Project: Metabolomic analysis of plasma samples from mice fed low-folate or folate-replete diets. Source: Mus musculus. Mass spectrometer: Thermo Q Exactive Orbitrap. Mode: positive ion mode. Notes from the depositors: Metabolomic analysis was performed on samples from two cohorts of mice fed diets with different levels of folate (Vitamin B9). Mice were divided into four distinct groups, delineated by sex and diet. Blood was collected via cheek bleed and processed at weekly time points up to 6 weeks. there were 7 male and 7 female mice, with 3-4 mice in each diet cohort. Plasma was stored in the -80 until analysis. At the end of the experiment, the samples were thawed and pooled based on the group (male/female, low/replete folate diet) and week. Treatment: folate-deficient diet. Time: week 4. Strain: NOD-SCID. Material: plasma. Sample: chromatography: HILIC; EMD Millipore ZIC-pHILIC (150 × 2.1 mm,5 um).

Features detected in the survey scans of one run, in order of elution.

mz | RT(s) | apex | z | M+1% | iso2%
87.287 | 301 | 1.0e5 | - | - | -
886.116 | 302 | 9.9e5 | 3 | 130 | -
213.094 | 302 | 3.5e5 | - | - | -
84.508 | 302 | 3.3e5 | - | - | -
91.054 | 302 | 3.2e5 | - | - | -
107.049 | 302 | 2.9e5 | - | - | -
93.070 | 302 | 2.7e5 | - | - | -
178.118 | 302 | 2.7e5 | - | - | -
77.038 | 302 | 2.5e5 | - | - | -
92.639 | 302 | 2.5e5 | - | - | -
176.121 | 302 | 2.4e5 | - | - | -
140.082 | 302 | 1.6e5 | - | - | -
199.169 | 302 | 1.5e5 | - | - | -
98.077 | 302 | 1.4e5 | - | - | -
203.184 | 302 | 1.2e5 | - | - | -
297.159 | 302 | 1.2e5 | - | - | -
92.732 | 302 | 9.0e4 | - | - | -
114.091 | 303 | 7.8e5 | - | - | -
214.099 | 303 | 4.3e5 | - | - | -
199.117 | 303 | 3.6e5 | - | - | -
167.084 | 303 | 2.6e5 | - | - | -
830.744 | 303 | 2.1e5 | - | - | -
804.737 | 303 | 2.0e5 | - | - | -
80.049 | 303 | 1.2e5 | - | - | -
820.583 | 303 | 1.1e5 | - | - | -
885.781 | 303 | 1.1e5 | - | - | -
552.403 | 303 | 8.5e4 | - | - | -
98.085 | 303 | 8.1e4 | - | - | -
120.085 | 304 | 4.3e5 | - | - | -
129.100 | 304 | 3.2e5 | - | - | -
207.113 | 304 | 3.1e5 | - | - | -
217.140 | 304 | 2.5e5 | - | - | -
220.077 | 304 | 1.7e5 | - | - | -
129.144 | 304 | 1.5e5 | - | - | -
286.140 | 304 | 1.1e5 | - | - | -
404.218 | 304 | 1.1e5 | - | - | -
156.102 | 304 | 8.7e4 | - | - | -
120.084 | 305 | 9.8e5 | - | - | -
886.784 | 305 | 9.3e5 | - | - | -
166.094 | 305 | 5.9e5 | - | - | -
120.086 | 305 | 5.9e5 | - | - | -
166.080 | 305 | 5.6e5 | - | - | -
129.110 | 305 | 3.4e5 | - | - | -
120.116 | 305 | 2.8e5 | - | - | -
87.511 | 305 | 2.8e5 | - | - | -
144.081 | 305 | 2.8e5 | - | - | -
152.108 | 305 | 2.3e5 | - | - | -
114.073 | 305 | 2.3e5 | - | - | -
887.452 | 305 | 2.1e5 | - | - | -
212.081 | 305 | 1.7e5 | - | - | -
120.089 | 305 | 1.5e5 | - | - | -
87.062 | 305 | 1.3e5 | - | - | -
822.741 | 305 | 1.2e5 | - | - | -
193.095 | 305 | 1.2e5 | - | - | -
89.729 | 305 | 1.1e5 | - | - | -
158.090 | 307 | 6.8e5 | - | - | -
120.077 | 307 | 4.0e5 | - | - | -
210.050 | 307 | 2.7e5 | - | - | -
231.143 | 307 | 1.9e5 | - | - | -
84.620 | 307 | 1.5e5 | - | - | -
127.098 | 307 | 1.4e5 | - | - | -
92.120 | 307 | 1.3e5 | - | - | -
269.074 | 307 | 1.2e5 | - | - | -
92.732 | 307 | 1.2e5 | - | - | -
247.092 | 307 | 1.1e5 | - | - | -
768.552 | 307 | 1.0e5 | - | - | -
115.050 | 307 | 9.5e4 | - | - | -
887.118 | 308 | 4.8e5 | - | - | -
215.094 | 308 | 2.5e5 | - | - | -
90.177 | 308 | 1.3e5 | - | - | -
206.140 | 308 | 9.3e4 | - | - | -
214.086 | 308 | 9.0e4 | - | - | -
251.000 | 308 | 8.5e4 | - | - | -
148.076 | 308 | 7.9e4 | - | - | -
169.084 | 309 | 2.5e5 | - | - | -
156.077 | 309 | 1.7e5 | - | - | -
558.323 | 309 | 1.5e5 | - | - | -
129.066 | 309 | 1.5e5 | - | - | -
622.065 | 309 | 1.3e5 | - | - | -
831.078 | 309 | 1.3e5 | - | - | -
151.061 | 309 | 1.3e5 | - | - | -
353.207 | 309 | 1.0e5 | - | - | -
213.160 | 309 | 9.2e4 | - | - | -
92.859 | 309 | 7.9e4 | - | - | -
621.313 | 310 | 5.9e5 | 2 | 44 | -
328.139 | 310 | 2.7e5 | - | - | -
934.461 | 310 | 2.3e5 | - | - | -
120.047 | 310 | 1.8e5 | - | - | -
246.134 | 310 | 1.7e5 | - | - | -
135.104 | 310 | 1.4e5 | - | - | -
830.565 | 310 | 1.2e5 | - | - | -
227.103 | 310 | 8.5e4 | - | - | -
219.174 | 310 | 8.0e4 | - | - | -
92.044 | 311 | 2.4e5 | - | - | -
92.602 | 311 | 2.3e5 | - | - | -
394.189 | 311 | 1.1e5 | - | - | -
156.066 | 311 | 1.0e5 | - | - | -
87.286 | 311 | 9.7e4 | - | - | -
770.565 | 311 | 9.4e4 | - | - | -
523.359 | 311 | 9.1e4 | - | - | -
